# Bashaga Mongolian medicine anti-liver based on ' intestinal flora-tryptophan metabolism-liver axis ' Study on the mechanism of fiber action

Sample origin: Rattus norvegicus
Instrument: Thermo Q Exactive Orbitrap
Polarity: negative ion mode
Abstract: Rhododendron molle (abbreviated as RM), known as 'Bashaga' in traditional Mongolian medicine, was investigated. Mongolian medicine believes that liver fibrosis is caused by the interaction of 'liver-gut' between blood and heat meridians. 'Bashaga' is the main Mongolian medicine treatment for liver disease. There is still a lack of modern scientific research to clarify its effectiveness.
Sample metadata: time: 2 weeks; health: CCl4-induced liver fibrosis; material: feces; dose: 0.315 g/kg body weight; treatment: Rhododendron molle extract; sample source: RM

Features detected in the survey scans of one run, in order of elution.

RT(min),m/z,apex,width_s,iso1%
10.60,590.4498,4.9e4,36,-
10.60,202.8566,4.0e4,30,-
10.60,316.9208,3.7e4,17,-
10.64,354.3009,6.4e5,9,25
10.64,267.9277,1.8e5,45,-
10.64,438.1203,1.3e5,11,-
10.64,265.9504,1.1e5,64,-
10.64,515.2465,5.5e4,32,-
10.64,486.9027,4.6e4,11,-
10.64,435.9051,3.7e4,28,-
10.64,533.0516,3.0e4,32,-
10.67,285.2432,4.4e5,11,-
10.67,439.2461,2.1e5,34,30
10.67,284.8409,1.6e5,39,-
10.67,511.3090,1.4e5,19,22
10.67,471.3474,1.3e5,9,-
10.67,494.2968,1.2e5,45,21
10.67,529.3503,1.0e5,11,-
10.67,502.2451,1.0e5,11,-
10.67,197.9623,9.5e4,47,-
10.67,469.9125,7.1e4,26,-
10.67,214.9526,6.8e4,15,-
10.67,295.9223,6.8e4,56,-
10.67,505.2989,5.6e4,32,-
10.67,149.0093,5.1e4,21,-
10.67,616.4604,3.9e4,49,-
10.67,477.3213,3.6e4,13,-
10.67,456.8383,3.2e4,23,-
10.71,467.3187,7.0e4,17,-
10.71,797.4282,6.6e4,13,-
10.71,416.3163,5.6e4,9,-
10.71,481.2587,4.8e4,13,-
10.71,142.9949,4.6e4,13,-
10.74,488.1355,4.8e5,15,30
10.74,426.3011,3.4e5,9,-
10.74,401.1633,3.3e5,13,19
10.74,453.3004,3.1e5,6,-
10.74,352.2853,2.7e5,9,30
10.74,381.3373,2.1e5,15,31
10.74,134.8637,1.8e5,13,-
10.74,422.1318,1.5e5,11,15
10.74,699.3186,1.4e5,6,-
10.74,495.3146,1.2e5,34,33
10.74,451.1633,1.1e5,6,-
10.74,437.3630,8.1e4,26,-
10.74,198.8636,7.1e4,34,-
10.74,443.3165,6.3e4,9,-
10.74,489.3215,4.3e4,11,-
10.74,519.2417,4.2e4,13,-
10.74,455.9210,4.0e4,24,-
10.78,118.9255,3.7e5,17,-
10.78,461.3633,3.0e5,15,35
10.78,115.9150,1.6e5,28,-
10.78,419.1527,8.2e4,11,-
10.78,447.3465,7.7e4,19,-
10.78,236.9492,4.0e4,34,-
10.78,207.1019,3.9e4,26,-
10.78,513.2883,3.6e4,32,-
10.82,339.1477,3.7e5,6,-
10.82,360.1162,2.7e5,6,-
10.82,386.2731,2.4e5,9,-
10.82,492.2421,2.0e5,6,-
10.82,454.2259,2.0e5,9,13
10.82,160.9343,1.3e5,22,-
10.82,461.3273,9.9e4,13,-
10.82,221.0813,9.5e4,212,-
10.82,180.8391,7.5e4,17,-
10.82,115.8859,6.8e4,15,-
10.82,263.9847,6.7e4,34,-
10.82,561.2854,6.4e4,13,-
10.82,213.0146,5.7e4,32,-
10.82,748.9296,5.6e4,15,-
10.82,136.0252,5.5e4,15,-
10.82,306.9187,5.2e4,34,-
10.82,629.5105,5.0e4,13,-
10.82,265.0563,4.5e4,26,-
10.82,365.1401,4.4e4,13,-
10.85,493.2932,4.7e5,47,-
10.85,181.0707,2.3e5,71,-
10.85,411.2203,2.3e5,9,33
10.85,310.2383,1.6e5,6,-
10.85,431.1923,1.3e5,17,19
10.85,279.0090,1.1e5,34,-
10.85,346.9964,1.1e5,17,-
10.85,659.5566,1.1e5,13,-
10.85,363.9869,8.1e4,19,-
10.85,457.3325,7.5e4,13,-
10.85,321.0431,7.0e4,22,-
10.85,615.4939,6.9e4,13,-
10.85,609.4726,6.9e4,15,-
10.85,421.9412,5.9e4,17,-
10.85,302.9568,5.5e4,17,-
10.85,178.8390,5.5e4,30,-
10.85,353.3059,5.3e4,9,-
10.85,438.9313,4.9e4,28,-
10.85,102.9554,4.8e4,17,-
10.85,323.9089,4.5e4,45,-
10.85,445.3318,4.3e4,24,-
10.85,642.5670,4.3e4,11,-
10.89,455.3162,6.1e5,9,-
